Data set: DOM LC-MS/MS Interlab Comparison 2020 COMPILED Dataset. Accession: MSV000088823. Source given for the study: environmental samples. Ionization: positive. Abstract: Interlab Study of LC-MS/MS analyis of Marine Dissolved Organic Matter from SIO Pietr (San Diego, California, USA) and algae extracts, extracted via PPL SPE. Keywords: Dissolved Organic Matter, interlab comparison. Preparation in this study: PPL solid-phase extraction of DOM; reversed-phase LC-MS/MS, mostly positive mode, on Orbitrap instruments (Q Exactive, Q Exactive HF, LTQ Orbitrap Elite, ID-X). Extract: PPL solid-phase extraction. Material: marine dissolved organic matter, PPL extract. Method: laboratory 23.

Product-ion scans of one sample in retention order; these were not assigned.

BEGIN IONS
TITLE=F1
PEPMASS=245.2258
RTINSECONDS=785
153.128 232
163.113 150
164.116 23
181.123 41
185.155 27
200.202 134
201.205 999
213.150 70
231.160 285
232.164 37
END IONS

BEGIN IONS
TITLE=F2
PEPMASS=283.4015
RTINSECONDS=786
163.113 74
173.133 27
175.149 28
187.149 31
189.165 153
199.149 37
201.205 999
205.160 56
207.176 87
209.155 26
217.160 46
223.171 33
231.160 25
233.155 50
235.171 240
251.166 30
253.181 103
271.192 224
END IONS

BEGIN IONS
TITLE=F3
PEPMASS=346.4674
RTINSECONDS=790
185.155 40
201.165 164
203.181 85
219.176 389
220.179 63
221.191 138
247.171 33
251.202 999
252.205 180
253.218 119
265.181 129
279.197 53
283.192 48
297.208 261
298.211 51
299.224 49
329.234 99
339.216 41
END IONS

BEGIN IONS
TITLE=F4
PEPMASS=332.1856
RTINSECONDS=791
251.166 337
251.202 193
252.169 57
269.176 999
270.180 162
281.213 33
283.192 363
284.195 59
END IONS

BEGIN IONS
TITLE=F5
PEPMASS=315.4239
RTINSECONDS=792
169.106 51
195.175 81
217.196 103
221.191 54
223.171 79
229.127 53
233.155 60
235.171 97
249.186 72
251.166 999
252.169 83
267.197 82
269.176 959
270.180 143
281.213 74
283.192 43
285.208 77
313.237 184
END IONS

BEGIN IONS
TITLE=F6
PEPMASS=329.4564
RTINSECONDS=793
201.165 724
202.168 129
203.181 234
219.176 591
220.179 98
221.191 173
247.171 275
251.166 484
251.202 722
252.205 159
265.181 481
266.185 89
269.176 999
279.234 88
281.213 346
283.192 467
284.195 92
297.208 106
END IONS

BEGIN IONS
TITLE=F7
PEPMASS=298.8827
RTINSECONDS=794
189.165 67
201.165 110
203.181 150
219.176 87
221.191 183
231.176 91
235.171 65
247.171 80
249.186 999
250.190 161
251.166 170
265.181 70
267.197 185
268.229 582
269.176 144
269.232 82
279.233 69
285.208 70
END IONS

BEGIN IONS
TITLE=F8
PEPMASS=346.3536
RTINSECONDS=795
189.113 142
201.165 156
203.129 150
203.181 145
219.176 193
221.191 172
229.145 173
243.197 115
245.176 154
251.202 999
252.205 155
265.181 348
283.192 235
295.229 169
297.150 114
297.208 583
298.211 134
306.266 114
END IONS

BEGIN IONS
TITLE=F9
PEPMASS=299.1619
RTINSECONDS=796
195.139 33
203.181 88
213.165 31
221.191 63
231.176 68
249.186 999
250.190 177
267.197 149
268.200 23
268.229 104
281.213 30
285.208 32
END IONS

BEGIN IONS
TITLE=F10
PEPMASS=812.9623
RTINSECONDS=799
176.970 104
250.190 110
270.855 171
271.190 86
313.276 999
314.279 215
331.286 102
349.240 93
465.254 125
539.291 951
540.295 285
551.506 620
552.510 250
569.517 440
570.521 181
END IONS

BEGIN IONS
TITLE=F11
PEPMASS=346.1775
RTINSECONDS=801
247.171 30
263.202 32
265.181 589
266.185 99
281.176 24
283.192 999
284.195 164
295.192 22
295.229 49
297.208 538
298.211 103
321.206 25
327.255 21
328.265 25
329.234 59
337.239 41
END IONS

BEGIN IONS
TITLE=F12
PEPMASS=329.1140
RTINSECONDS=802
195.176 35
201.165 32
211.149 37
229.160 38
237.186 54
247.171 102
253.218 33
263.202 144
265.181 866
266.185 145
277.218 36
281.213 310
282.216 38
283.192 999
284.195 134
295.228 83
297.208 55
314.240 105
END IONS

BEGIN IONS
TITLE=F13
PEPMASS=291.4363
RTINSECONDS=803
151.097 629
176.970 62
265.181 906
266.184 71
281.213 93
283.192 999
289.179 137
END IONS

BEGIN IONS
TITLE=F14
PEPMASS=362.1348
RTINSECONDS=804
153.128 180
185.155 466
233.191 172
265.181 430
265.218 999
266.221 261
279.197 303
281.176 620
281.213 159
283.192 170
293.213 265
295.192 585
311.223 795
312.227 233
313.203 641
314.206 165
331.213 465
360.224 160
END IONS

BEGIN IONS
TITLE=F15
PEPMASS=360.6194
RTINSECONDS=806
203.129 85
214.218 96
215.181 74
217.196 75
233.191 132
235.207 111
261.186 74
265.218 682
266.221 129
267.233 91
279.197 520
280.201 105
293.213 122
311.224 999
312.227 188
313.203 85
313.237 163
343.250 199
END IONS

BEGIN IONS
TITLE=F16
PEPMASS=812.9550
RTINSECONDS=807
270.856 142
279.197 195
311.223 752
313.276 999
314.279 193
331.286 124
343.250 128
361.201 102
363.216 118
399.253 337
416.303 183
421.235 94
539.291 987
540.295 277
551.506 617
552.510 244
569.517 387
570.520 163
END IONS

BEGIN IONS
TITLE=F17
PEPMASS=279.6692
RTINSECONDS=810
176.969 276
247.171 999
248.174 358
249.186 416
263.202 394
END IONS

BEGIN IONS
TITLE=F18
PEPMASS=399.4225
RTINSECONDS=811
199.074 999
200.078 67
225.090 35
243.101 26
299.164 886
300.167 125
END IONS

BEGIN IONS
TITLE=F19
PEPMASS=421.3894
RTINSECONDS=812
199.074 999
200.078 54
300.167 70
321.146 25
399.253 74
419.243 20
END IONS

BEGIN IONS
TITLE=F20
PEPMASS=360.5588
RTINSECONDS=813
185.082 999
186.085 99
199.074 217
215.181 55
217.196 40
231.160 37
233.191 85
235.207 62
259.156 104
265.218 377
266.221 75
267.233 45
279.197 122
293.213 30
297.208 38
311.223 215
312.227 44
343.250 33
END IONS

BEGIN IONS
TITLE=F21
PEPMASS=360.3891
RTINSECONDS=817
189.113 137
203.129 173
215.181 112
217.196 134
233.191 148
235.207 200
257.213 123
261.186 131
265.218 999
266.221 171
267.233 140
279.197 466
291.255 162
297.208 273
311.224 715
312.227 174
313.203 263
356.282 235
END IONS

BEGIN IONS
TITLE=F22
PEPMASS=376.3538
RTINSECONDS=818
157.087 96
171.103 356
175.098 110
185.118 149
189.113 999
190.117 97
203.129 780
217.145 403
243.161 267
279.233 104
311.224 240
325.239 125
327.219 125
345.229 501
346.232 113
356.282 223
359.245 265
365.232 705
END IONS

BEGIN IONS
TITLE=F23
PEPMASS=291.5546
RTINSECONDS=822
151.097 999
181.160 91
213.186 137
215.181 88
247.228 496
257.213 589
261.186 178
269.210 284
279.195 96
289.179 136
END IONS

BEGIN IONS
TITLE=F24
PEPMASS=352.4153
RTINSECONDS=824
177.113 58
185.191 23
195.124 188
196.127 21
217.145 26
221.046 25
229.218 48
282.244 27
289.182 24
303.197 29
313.237 999
335.281 348
336.284 84
350.240 34
350.277 40
END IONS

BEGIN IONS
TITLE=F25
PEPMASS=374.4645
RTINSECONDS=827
203.129 35
217.145 52
247.207 65
249.223 47
275.202 108
279.234 344
280.237 67
281.249 40
293.213 439
294.216 85
307.229 86
311.224 72
323.260 60
325.239 999
326.243 218
327.219 43
357.266 98
365.232 51
END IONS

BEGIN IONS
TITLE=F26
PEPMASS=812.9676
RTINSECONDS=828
176.969 65
270.856 154
279.234 791
293.213 993
311.224 95
313.276 999
314.279 153
331.286 100
373.237 85
376.360 119
416.303 138
465.254 108
539.291 984
540.295 201
551.506 564
552.510 213
569.517 391
570.521 175
END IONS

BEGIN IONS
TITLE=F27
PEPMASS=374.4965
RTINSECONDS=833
183.139 85
197.155 54
213.186 50
229.196 133
231.212 65
247.207 238
248.210 37
249.223 127
275.202 56
279.234 999
280.237 195
281.249 125
293.213 132
307.229 67
311.224 39
325.239 351
326.243 78
357.266 147
END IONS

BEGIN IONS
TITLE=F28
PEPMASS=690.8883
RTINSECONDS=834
166.824 85
167.159 31
250.236 45
279.233 34
482.459 42
500.470 999
501.474 349
502.477 56
672.508 59
673.512 25
END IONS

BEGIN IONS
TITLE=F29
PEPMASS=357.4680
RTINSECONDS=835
261.186 32
279.197 357
279.233 59
293.213 22
297.208 999
309.244 35
311.223 418
END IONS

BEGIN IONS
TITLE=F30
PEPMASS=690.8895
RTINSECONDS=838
166.824 80
167.159 28
250.236 40
360.277 31
379.248 25
390.287 21
482.460 40
500.470 999
501.474 346
502.477 55
514.486 23
672.508 55
673.511 23
END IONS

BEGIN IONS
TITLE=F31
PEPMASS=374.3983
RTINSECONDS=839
203.129 74
229.196 110
231.212 78
247.207 166
249.223 168
265.218 54
275.202 129
279.233 999
280.237 199
281.249 125
293.213 476
294.216 83
307.229 70
311.223 208
325.239 926
326.243 184
327.219 74
357.266 96
END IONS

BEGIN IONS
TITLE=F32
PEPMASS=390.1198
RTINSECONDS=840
171.103 401
185.118 151
189.113 999
190.117 108
203.129 725
217.145 275
231.160 378
257.176 490
279.233 989
280.237 191
293.213 613
293.249 124
325.239 322
339.255 262
341.234 139
359.245 676
360.248 174
373.261 235
END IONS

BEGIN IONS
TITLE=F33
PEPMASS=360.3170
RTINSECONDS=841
176.970 49
185.082 999
185.118 43
186.085 90
249.223 56
259.156 75
279.197 72
279.234 326
281.213 41
291.233 51
297.208 65
309.244 66
311.223 42
325.239 316
END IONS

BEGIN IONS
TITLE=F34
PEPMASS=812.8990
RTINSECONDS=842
176.969 63
185.082 343
257.176 63
270.856 157
271.190 78
313.276 999
314.279 231
331.286 92
465.254 113
539.291 939
540.295 291
551.506 628
552.510 250
569.517 416
570.520 135
810.563 226
END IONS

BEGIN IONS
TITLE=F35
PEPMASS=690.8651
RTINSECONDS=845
166.824 87
167.159 30
185.082 37
217.036 65
250.236 32
390.287 32
405.263 35
482.459 62
500.470 999
501.474 322
502.477 48
514.486 85
515.490 26
672.507 58
673.510 24
END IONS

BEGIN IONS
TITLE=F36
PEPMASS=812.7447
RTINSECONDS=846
176.970 56
270.190 66
270.856 170
271.190 71
313.276 999
314.279 182
331.286 117
465.254 105
500.470 101
539.291 929
540.295 223
551.506 591
552.510 263
569.517 422
570.521 138
810.530 77
810.562 728
810.594 61
END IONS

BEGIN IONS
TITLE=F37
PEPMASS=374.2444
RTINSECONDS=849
257.191 25
271.228 73
275.202 103
276.206 21
291.234 35
293.213 883
294.216 171
307.229 28
311.223 999
312.227 199
323.260 49
325.239 780
326.243 175
342.274 25
355.286 27
357.266 32
358.297 54
363.253 121
END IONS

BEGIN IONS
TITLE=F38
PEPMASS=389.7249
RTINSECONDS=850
161.082 135
213.186 268
289.218 107
293.249 635
294.253 136
307.229 340
309.208 268
311.223 738
321.244 150
323.224 238
325.239 98
339.255 999
340.258 274
341.234 277
359.245 333
371.281 160
373.261 128
379.248 282
END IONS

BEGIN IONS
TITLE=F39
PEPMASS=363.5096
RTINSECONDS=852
177.113 93
195.124 999
349.297 163
359.221 49
361.237 85
END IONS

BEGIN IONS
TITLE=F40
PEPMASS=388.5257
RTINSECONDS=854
194.154 80
243.212 52
261.223 94
263.238 91
289.218 108
293.249 659
294.253 128
295.265 93
307.229 420
308.232 93
321.244 72
325.239 53
339.255 999
340.258 234
371.281 173
372.285 46
385.295 52
386.298 66
END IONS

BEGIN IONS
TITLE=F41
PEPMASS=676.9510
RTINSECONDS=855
166.824 79
167.159 28
250.236 39
293.249 31
339.255 26
340.258 22
393.263 29
482.459 56
500.470 999
501.474 340
502.477 53
658.492 89
659.496 36
END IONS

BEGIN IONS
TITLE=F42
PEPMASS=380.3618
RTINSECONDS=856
176.969 25
177.113 43
195.124 999
196.127 94
211.134 25
229.145 25
263.239 35
293.249 112
307.229 40
340.258 42
363.313 62
END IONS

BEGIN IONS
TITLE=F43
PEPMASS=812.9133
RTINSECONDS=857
176.969 71
270.856 158
271.190 79
293.249 131
313.276 999
314.279 173
331.286 86
381.263 166
465.254 106
539.291 933
540.295 264
551.506 617
552.510 194
569.517 415
570.521 99
END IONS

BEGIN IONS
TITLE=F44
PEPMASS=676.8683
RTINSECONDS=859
166.824 79
167.159 28
250.236 41
327.253 40
380.339 62
388.308 76
482.459 51
500.470 999
501.474 349
502.477 55
658.492 90
659.496 34
END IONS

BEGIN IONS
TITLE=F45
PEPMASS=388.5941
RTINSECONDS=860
197.155 162
203.129 279
243.212 150
250.235 133
261.223 287
263.238 143
289.218 146
293.249 999
294.253 214
295.265 133
307.229 388
325.239 382
339.255 968
340.258 210
363.313 141
371.281 156
385.295 215
386.298 226
END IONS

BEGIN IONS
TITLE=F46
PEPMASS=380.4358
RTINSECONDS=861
166.823 41
166.824 157
177.113 53
190.126 68
195.124 999
196.127 91
223.119 90
250.235 236
363.312 121
378.272 41
END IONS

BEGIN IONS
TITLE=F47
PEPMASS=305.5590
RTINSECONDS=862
151.097 115
176.970 25
177.165 98
187.149 115
188.153 36
190.126 46
195.124 158
195.175 119
205.160 57
223.171 25
227.202 45
255.197 144
256.200 25
273.208 999
274.211 177
275.202 55
287.223 26
END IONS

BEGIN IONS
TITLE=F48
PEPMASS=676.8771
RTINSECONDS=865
166.824 78
167.159 29
250.236 41
287.223 54
482.459 50
500.470 999
501.474 341
502.477 53
658.492 102
659.496 36
END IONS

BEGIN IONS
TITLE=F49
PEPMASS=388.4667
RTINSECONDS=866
243.212 63
245.228 70
261.223 105
263.238 165
279.233 76
289.218 119
293.249 798
294.252 178
295.265 114
307.229 559
308.232 124
321.244 69
325.239 272
337.276 104
339.255 999
340.258 202
341.234 111
371.281 104
END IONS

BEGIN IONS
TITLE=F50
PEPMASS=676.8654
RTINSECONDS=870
166.824 78
167.159 29
250.236 39
482.459 53
500.470 999
501.474 346
502.477 58
658.492 95
659.496 37
END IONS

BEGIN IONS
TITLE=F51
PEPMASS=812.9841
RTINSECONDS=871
183.837 58
270.856 145
271.190 72
313.276 999
314.279 176
331.286 105
465.254 80
500.471 189
539.291 890
540.295 262
551.506 596
552.510 231
569.517 379
570.520 147
676.481 68
676.504 940
676.526 66
777.523 54
END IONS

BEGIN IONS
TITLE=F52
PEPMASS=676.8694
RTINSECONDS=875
166.824 78
167.159 28
250.236 38
407.279 22
482.459 59
500.470 999
501.474 337
502.477 55
658.492 93
659.496 35
END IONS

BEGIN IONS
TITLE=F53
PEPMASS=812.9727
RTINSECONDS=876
167.159 75
250.737 67
270.856 121
298.349 61
313.276 763
314.279 160
331.286 85
465.254 76
482.460 72
501.474 999
502.477 118
539.291 742
540.295 203
551.506 482
552.510 182
569.517 278
570.521 117
676.504 381
END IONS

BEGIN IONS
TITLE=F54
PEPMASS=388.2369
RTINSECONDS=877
176.093 40
289.218 67
305.249 38
307.229 875
308.232 184
321.244 22
325.239 999
326.243 209
337.276 74
338.279 25
339.255 819
340.258 180
371.282 26
END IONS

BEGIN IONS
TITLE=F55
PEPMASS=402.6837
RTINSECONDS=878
201.150 46
217.145 34
285.223 43
303.234 100
307.229 108
307.265 173
308.268 35
321.244 405
322.248 90
335.260 73
337.276 71
339.255 55
353.271 999
354.274 259
355.250 53
371.282 36
385.297 146
386.300 39
END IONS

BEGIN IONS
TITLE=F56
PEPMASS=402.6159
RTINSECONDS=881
201.150 69
245.176 32
303.234 120
307.226 56
307.265 201
308.268 46
309.281 34
321.244 506
322.248 122
335.260 80
339.255 84
353.271 999
354.274 250
355.250 54
371.281 43
385.297 134
386.300 35
388.308 117
END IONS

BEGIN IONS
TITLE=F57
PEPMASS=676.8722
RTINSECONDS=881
166.824 79
167.159 31
250.236 34
482.459 56
500.470 999
501.473 347
502.477 58
658.492 91
659.496 37
END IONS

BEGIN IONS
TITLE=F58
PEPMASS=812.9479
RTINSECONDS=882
166.824 73
183.837 22
250.235 120
270.856 58
271.190 24
313.276 371
314.279 59
331.286 46
465.255 38
500.470 999
501.474 171
539.291 365
540.295 100
551.506 229
552.510 83
569.517 157
570.520 58
777.523 24
END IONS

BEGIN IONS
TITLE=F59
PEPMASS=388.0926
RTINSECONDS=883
166.824 295
176.969 313
250.737 373
269.249 280
305.249 744
307.229 449
311.260 307
313.275 617
319.265 283
325.239 648
337.276 999
339.255 741
END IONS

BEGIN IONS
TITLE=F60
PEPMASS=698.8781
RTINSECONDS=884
166.824 137
176.969 122
232.830 448
233.165 212
313.276 260
500.470 999
696.407 206
END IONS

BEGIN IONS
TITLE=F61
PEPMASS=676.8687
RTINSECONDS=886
166.824 82
167.159 29
250.236 33
402.324 65
416.340 25
482.459 73
500.470 999
501.474 343
502.477 57
562.329 52
606.356 25
650.382 21
658.492 88
659.496 33
END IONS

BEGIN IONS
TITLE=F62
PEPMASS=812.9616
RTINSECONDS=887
270.856 170
271.190 69
313.276 999
314.279 172
331.286 102
402.324 120
465.254 84
500.469 55
539.291 887
540.295 235
541.298 67
551.506 606
552.510 205
562.329 77
569.517 374
570.520 142
677.505 59
777.522 56
END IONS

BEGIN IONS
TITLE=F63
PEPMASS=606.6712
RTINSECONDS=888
176.970 45
191.075 97
202.120 73
235.101 48
265.112 61
279.127 85
309.139 55
323.154 64
367.180 70
409.228 999
410.224 43
410.232 162
551.507 86
571.318 135
572.320 39
END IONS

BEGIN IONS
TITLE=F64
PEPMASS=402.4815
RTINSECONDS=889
211.170 214
213.150 163
225.186 123
241.218 90
257.228 98
275.238 205
277.254 139
303.234 127
307.265 999
308.268 207
309.281 166
321.244 326
335.260 160
339.255 344
340.258 72
353.271 791
354.274 198
385.297 192
END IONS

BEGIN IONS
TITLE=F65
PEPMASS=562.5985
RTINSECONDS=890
161.100 41
176.970 31
211.171 41
235.101 84
265.112 101
279.127 38
309.139 86
353.165 34
365.201 999
366.199 46
366.205 152
527.291 146
528.295 39
543.392 36
END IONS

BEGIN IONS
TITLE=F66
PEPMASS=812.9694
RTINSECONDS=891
270.856 129
313.276 999
314.279 172
331.286 85
365.201 104
393.263 324
402.324 223
407.279 93
423.274 121
435.205 82
465.254 81
539.291 827
540.295 224
551.507 540
552.510 203
569.517 374
570.521 139
676.503 103
END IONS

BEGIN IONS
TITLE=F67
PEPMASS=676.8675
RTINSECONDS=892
166.824 86
167.159 32
250.236 34
313.276 83
482.459 77
483.462 21
500.470 999
501.473 346
502.477 49
658.492 95
659.496 45
END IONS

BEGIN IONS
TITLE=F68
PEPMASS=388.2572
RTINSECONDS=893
166.824 23
279.234 27
289.218 102
290.221 21
307.229 368
308.232 75
319.265 24
325.239 999
326.243 203
337.276 41
339.255 555
340.258 110
END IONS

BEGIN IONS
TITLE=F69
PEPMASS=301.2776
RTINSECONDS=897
149.133 38
173.133 50
191.181 393
192.184 59
201.165 334
202.168 47
209.191 376
210.195 59
219.176 109
237.186 123
241.218 104
255.197 50
269.213 142
281.249 34
287.223 999
288.227 197
298.349 33
299.352 140
END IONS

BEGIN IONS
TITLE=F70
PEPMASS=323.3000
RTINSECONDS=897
176.969 56
241.218 55
269.213 103
287.223 999
288.227 115
299.260 51
321.242 218
END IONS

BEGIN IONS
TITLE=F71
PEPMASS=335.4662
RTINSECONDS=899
151.097 494
176.969 363
303.234 999
333.242 347
END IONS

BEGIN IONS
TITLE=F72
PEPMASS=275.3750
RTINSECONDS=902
159.643 425
167.629 371
170.634 932
176.969 396
273.169 999
END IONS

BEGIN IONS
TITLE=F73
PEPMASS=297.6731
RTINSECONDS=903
149.174 194
176.970 158
275.260 999
END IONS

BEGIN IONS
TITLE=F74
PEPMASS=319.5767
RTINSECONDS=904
151.097 999
152.101 54
169.196 25
176.969 25
275.260 31
289.218 33
297.242 33
298.245 155
299.248 26
END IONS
